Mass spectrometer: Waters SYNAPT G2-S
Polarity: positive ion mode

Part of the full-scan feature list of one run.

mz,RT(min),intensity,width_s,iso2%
251.1770,13.26,2.7e2,32,-
326.3777,13.34,5.4e2,113,-
246.1833,13.34,4.6e2,57,-
178.0054,13.34,4.5e2,97,-
178.1218,13.34,3.7e2,77,-
273.1674,13.34,3.6e2,72,-
239.1758,13.34,3.3e2,90,-
296.1692,13.40,1.1e3,153,-
345.0775,13.40,1.0e3,12,-
285.0040,13.40,5.2e2,43,-
446.1348,13.40,4.6e2,40,-
763.2265,13.40,4.5e2,61,-
221.0840,13.40,3.5e2,52,-
652.4072,13.40,2.3e2,32,-
349.0734,13.40,2.1e2,28,-
307.0471,13.46,1.2e3,235,-
154.0865,13.46,5.5e2,250,-
251.0456,13.46,4.4e2,73,-
112.8961,13.46,3.9e2,45,-
293.1711,13.46,3.8e2,45,-
348.1570,13.46,3.2e2,32,-
135.0803,13.46,3.1e2,48,-
399.2487,13.46,2.6e2,43,-
283.0106,13.54,6.9e2,130,-
182.0810,13.54,3.7e2,93,-
270.1353,13.54,3.6e2,32,-
764.2126,13.54,3.0e2,53,-
151.1171,13.54,2.8e2,36,-
253.1418,13.59,4.7e2,48,-
206.1393,13.59,4.7e2,35,-
176.1075,13.59,4.3e2,121,-
239.1469,13.59,4.1e2,110,-
323.1926,13.59,4.1e2,33,-
210.1846,13.59,4.1e2,63,-
506.2750,13.59,3.4e2,52,-
452.9753,13.59,2.7e2,45,-
321.9120,13.59,2.2e2,28,-
121.0401,13.67,9.7e2,279,-
154.9831,13.67,8.7e2,110,-
210.1561,13.67,7.4e2,65,-
